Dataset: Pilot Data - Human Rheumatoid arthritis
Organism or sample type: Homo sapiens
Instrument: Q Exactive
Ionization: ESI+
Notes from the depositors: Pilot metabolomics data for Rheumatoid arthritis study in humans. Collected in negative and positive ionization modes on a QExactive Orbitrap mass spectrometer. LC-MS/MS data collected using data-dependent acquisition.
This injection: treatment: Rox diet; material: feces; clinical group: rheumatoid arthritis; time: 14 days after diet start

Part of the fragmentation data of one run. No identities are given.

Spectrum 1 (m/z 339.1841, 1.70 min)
69.0701 38, 102.0914 47, 103.0953 38, 158.1545 217, 159.1572 125, 218.7726 37, 240.8920 40, 249.0969 369, 250.1001 1000, 339.1847 765

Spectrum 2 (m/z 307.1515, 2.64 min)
70.0655 87, 84.0810 63, 86.0965 154, 150.0549 66, 164.0701 107, 180.0401 71, 182.1178 97, 243.3047 67, 289.1528 156, 307.1515 1000

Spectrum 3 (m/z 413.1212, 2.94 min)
70.0655 80, 84.0811 47, 86.0966 132, 91.8665 49, 128.0701 58, 136.0762 55, 187.1176 49, 288.1245 73, 301.1409 74, 413.1212 1000

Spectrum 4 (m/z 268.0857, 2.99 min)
171.0329 52, 189.0434 54, 209.0486 61, 227.0592 409, 245.0699 1000, 263.0804 478, 268.0821 26

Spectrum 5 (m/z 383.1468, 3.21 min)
56.9477 30, 91.8651 35, 111.8534 32, 117.1416 34, 126.0908 42, 201.0561 37, 211.9530 36, 227.7630 37, 353.1360 39, 383.1467 1000

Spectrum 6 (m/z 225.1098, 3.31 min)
53.0692 54, 95.0853 55, 108.1138 57, 112.9819 57, 134.1676 73, 207.0345 82, 225.1098 1000

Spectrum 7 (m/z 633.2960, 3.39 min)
134.0963 88, 263.1003 74, 341.1342 214, 383.1273 1000, 401.1380 798, 473.8747 96, 504.7115 83, 508.2082 460, 586.7523 78, 633.2955 230

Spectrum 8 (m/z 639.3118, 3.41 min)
212.0657 453, 224.0422 88, 224.0660 928, 345.1544 1000, 372.4012 79, 389.1464 459, 470.2387 229, 514.2294 569, 629.0972 87, 639.3127 120

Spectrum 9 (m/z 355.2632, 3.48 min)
81.0702 76, 83.0858 75, 107.0856 78, 119.0856 84, 121.1022 75, 145.1012 112, 159.1171 147, 161.1331 95, 337.2532 120, 355.2635 1000

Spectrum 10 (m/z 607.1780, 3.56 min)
124.0760 93, 180.1020 1000, 301.1544 266, 303.1697 311, 315.1333 65, 317.1498 581, 367.1153 105, 383.1108 86, 482.2304 54, 607.1786 170

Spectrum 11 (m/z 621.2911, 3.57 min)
124.0755 44, 142.0862 383, 148.0756 1000, 174.0549 80, 229.1336 88, 271.1443 64, 289.1547 690, 299.1382 50, 394.2130 102, 577.3032 38

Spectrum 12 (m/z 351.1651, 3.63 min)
55.0549 45, 61.9024 44, 72.9620 45, 77.8816 40, 126.0914 79, 226.0816 1000, 309.1568 142, 331.7623 50, 351.1667 575
